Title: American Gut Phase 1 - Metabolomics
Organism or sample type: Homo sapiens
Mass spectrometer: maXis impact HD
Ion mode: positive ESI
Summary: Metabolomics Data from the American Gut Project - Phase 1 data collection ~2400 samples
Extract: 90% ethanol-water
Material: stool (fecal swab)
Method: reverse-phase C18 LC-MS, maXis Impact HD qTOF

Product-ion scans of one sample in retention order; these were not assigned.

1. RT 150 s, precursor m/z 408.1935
349.184 | 56%; 350.188 | 9%; 408.193 | 100%

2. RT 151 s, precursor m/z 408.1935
349.185 | 44%; 350.188 | 8%; 351.191 | 4%; 408.193 | 100%

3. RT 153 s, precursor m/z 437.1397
159.034 | 2%; 163.029 | 2%; 181.043 | 2%; 195.060 | 1%; 221.069 | 2%; 233.073 | 2%; 251.082 | 3%; 265.101 | 2%; 277.101 | 2%; 291.117 | 3%; 379.125 | 4%; 420.903 | 2%; 435.248 | 2%; 437.139 | 100%

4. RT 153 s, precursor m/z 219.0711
126.048 | 5%; 127.046 | 4%; 139.053 | 9%; 146.041 | 16%; 148.057 | 6%; 155.049 | 4%; 159.038 | 6%; 161.068 | 10%; 168.057 | 49%; 181.062 | 9%; 190.067 | 35%; 196.064 | 5%; 197.069 | 4%; 219.072 | 100%

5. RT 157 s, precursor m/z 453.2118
151.112 | 7%; 190.086 | 3%; 192.066 | 4%; 196.131 | 3%; 220.067 | 4%; 256.083 | 8%; 328.136 | 4%; 363.149 | 3%; 393.208 | 12%; 394.209 | 6%; 434.197 | 3%; 435.220 | 6%; 451.216 | 100%; 453.215 | 91%

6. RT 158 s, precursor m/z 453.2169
393.209 | 12%; 451.216 | 100%; 453.218 | 8%

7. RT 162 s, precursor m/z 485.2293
180.104 | 23%; 181.108 | 11%; 295.159 | 12%; 316.176 | 10%; 317.184 | 9%; 350.200 | 12%; 363.207 | 9%; 408.208 | 9%; 423.230 | 100%; 424.234 | 22%; 467.216 | 30%; 482.267 | 86%; 483.267 | 30%; 485.230 | 32%

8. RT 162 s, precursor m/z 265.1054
84.081 | 6%; 86.099 | 10%; 136.053 | 4%; 137.067 | 6%; 147.065 | 4%; 153.102 | 5%; 187.122 | 5%; 200.109 | 5%; 201.053 | 6%; 206.054 | 6%; 208.087 | 6%; 239.148 | 5%; 251.025 | 5%; 265.105 | 100%

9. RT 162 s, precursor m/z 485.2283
180.102 | 10%; 182.118 | 4%; 295.157 | 5%; 350.198 | 4%; 363.206 | 3%; 423.228 | 45%; 424.232 | 14%; 439.222 | 3%; 467.219 | 15%; 468.222 | 5%; 481.264 | 4%; 482.266 | 100%; 483.268 | 37%; 485.229 | 15%

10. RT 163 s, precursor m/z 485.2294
180.102 | 8%; 294.150 | 3%; 295.157 | 6%; 350.198 | 3%; 363.211 | 4%; 408.206 | 3%; 423.229 | 51%; 424.230 | 10%; 439.226 | 5%; 467.218 | 20%; 468.222 | 9%; 482.266 | 100%; 483.268 | 35%; 485.230 | 14%

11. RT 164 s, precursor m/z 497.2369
437.236 | 12%; 495.242 | 100%; 497.240 | 9%

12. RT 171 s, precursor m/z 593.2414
175.100 | 3%; 273.120 | 4%; 327.201 | 3%; 360.147 | 3%; 380.184 | 2%; 477.224 | 6%; 477.259 | 4%; 535.235 | 15%; 536.245 | 4%; 558.253 | 2%; 575.282 | 3%; 591.197 | 4%; 591.282 | 6%; 593.240 | 100%

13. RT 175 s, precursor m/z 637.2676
237.147 | 1%; 265.165 | 2%; 317.126 | 1%; 492.215 | 1%; 521.262 | 7%; 522.260 | 2%; 539.281 | 1%; 548.332 | 1%; 569.312 | 1%; 579.264 | 15%; 580.266 | 6%; 581.266 | 1%; 634.299 | 3%; 637.269 | 100%

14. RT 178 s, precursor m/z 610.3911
87.045 | 3%; 89.060 | 26%; 133.087 | 28%; 177.113 | 12%; 221.138 | 3%; 327.200 | 2%; 591.359 | 44%; 592.361 | 11%; 608.385 | 100%; 610.390 | 5%

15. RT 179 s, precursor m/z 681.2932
164.076 | 1%; 213.104 | 1%; 283.139 | 1%; 538.254 | 1%; 560.235 | 1%; 565.283 | 4%; 566.290 | 1%; 613.332 | 2%; 623.285 | 11%; 623.383 | 1%; 624.292 | 6%; 678.280 | 1%; 678.342 | 1%; 681.294 | 100%

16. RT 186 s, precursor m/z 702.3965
303.133 | 2%; 699.436 | 2%; 702.396 | 100%

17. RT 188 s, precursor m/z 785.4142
89.061 | 2%; 133.089 | 1%; 177.114 | 2%; 291.174 | 1%; 292.092 | 1%; 347.143 | 1%; 478.168 | 1%; 481.177 | 1%; 722.312 | 1%; 779.389 | 1%; 781.472 | 3%; 782.472 | 2%; 783.450 | 1%; 785.414 | 100%

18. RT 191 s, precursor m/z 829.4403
87.044 | 1%; 133.083 | 1%; 155.068 | 2%; 177.112 | 1%; 221.134 | 1%; 250.114 | 1%; 345.108 | 1%; 345.143 | 1%; 410.089 | 1%; 443.059 | 1%; 808.470 | 1%; 825.487 | 3%; 826.498 | 3%; 829.440 | 100%

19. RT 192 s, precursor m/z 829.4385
89.058 | 2%; 208.161 | 1%; 297.134 | 1%; 311.140 | 2%; 361.137 | 3%; 407.268 | 1%; 441.206 | 2%; 445.124 | 1%; 483.242 | 2%; 508.235 | 2%; 825.480 | 2%; 826.355 | 1%; 826.503 | 2%; 829.441 | 100%

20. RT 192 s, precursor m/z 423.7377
89.061 | 100%; 133.088 | 31%; 166.089 | 30%; 177.112 | 27%; 195.089 | 16%; 230.117 | 18%; 263.147 | 18%; 318.167 | 20%; 347.168 | 17%; 349.182 | 27%; 371.207 | 18%; 404.735 | 21%; 415.225 | 42%; 422.183 | 19%

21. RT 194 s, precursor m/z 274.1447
159.070 | 12%; 160.072 | 2%; 172.078 | 5%; 184.078 | 2%; 185.080 | 1%; 186.092 | 2%; 198.092 | 1%; 228.139 | 6%; 256.134 | 35%; 257.137 | 6%; 258.143 | 1%; 272.132 | 3%; 272.193 | 1%; 274.145 | 100%

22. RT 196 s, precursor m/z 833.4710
89.062 | 3%; 134.089 | 1%; 178.113 | 1%; 180.107 | 1%; 182.082 | 1%; 627.321 | 1%; 812.485 | 1%; 829.439 | 1%; 829.521 | 3%; 830.440 | 1%; 830.513 | 3%; 831.377 | 1%; 831.429 | 1%; 833.471 | 100%

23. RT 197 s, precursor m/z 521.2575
133.085 | 3%; 164.079 | 4%; 182.077 | 2%; 197.122 | 3%; 232.134 | 3%; 311.129 | 5%; 347.128 | 3%; 379.126 | 2%; 379.156 | 6%; 380.161 | 4%; 463.252 | 12%; 464.256 | 4%; 519.254 | 3%; 521.256 | 100%

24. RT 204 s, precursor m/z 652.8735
89.061 | 63%; 133.086 | 75%; 177.112 | 31%; 180.102 | 18%; 393.211 | 23%; 437.239 | 18%; 633.376 | 17%; 633.867 | 18%; 641.883 | 25%; 642.383 | 22%; 644.363 | 100%; 644.863 | 59%; 645.370 | 26%; 651.303 | 16%

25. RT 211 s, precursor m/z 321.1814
108.081 | 28%; 126.092 | 46%; 136.076 | 43%; 150.092 | 54%; 168.103 | 100%; 169.107 | 12%; 178.087 | 49%; 196.098 | 47%; 261.162 | 11%; 275.176 | 27%; 293.186 | 37%; 303.171 | 68%; 304.174 | 16%; 321.180 | 56%

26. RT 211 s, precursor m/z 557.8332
89.061 | 100%; 133.086 | 78%; 144.079 | 34%; 166.092 | 34%; 177.114 | 55%; 188.103 | 17%; 221.140 | 22%; 232.136 | 15%; 254.144 | 24%; 546.846 | 32%; 547.345 | 26%; 549.319 | 65%; 549.820 | 49%; 557.831 | 75%

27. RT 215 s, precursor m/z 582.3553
80.056 | 14%; 87.046 | 10%; 89.060 | 100%; 124.082 | 14%; 133.086 | 97%; 155.101 | 17%; 177.113 | 54%; 199.128 | 25%; 221.140 | 43%; 243.153 | 16%; 265.165 | 12%; 309.191 | 10%; 579.299 | 25%; 580.300 | 9%

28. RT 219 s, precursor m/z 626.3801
87.043 | 16%; 89.060 | 77%; 133.086 | 96%; 155.101 | 27%; 168.103 | 16%; 177.113 | 65%; 221.140 | 42%; 608.344 | 38%; 609.346 | 19%; 623.035 | 100%; 623.326 | 19%; 623.871 | 18%; 624.037 | 26%; 624.338 | 21%

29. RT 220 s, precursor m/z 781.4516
121.065 | 6%; 135.081 | 4%; 147.079 | 4%; 149.096 | 3%; 173.098 | 4%; 187.116 | 4%; 265.160 | 6%; 283.171 | 32%; 284.171 | 5%; 301.180 | 100%; 302.183 | 18%; 303.185 | 5%; 483.218 | 3%; 486.228 | 4%

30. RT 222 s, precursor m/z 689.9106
87.042 | 10%; 89.061 | 59%; 133.086 | 84%; 144.078 | 16%; 166.092 | 10%; 177.112 | 30%; 221.139 | 15%; 678.918 | 22%; 679.427 | 21%; 681.398 | 30%; 681.896 | 17%; 687.436 | 51%; 687.939 | 27%; 689.913 | 100%
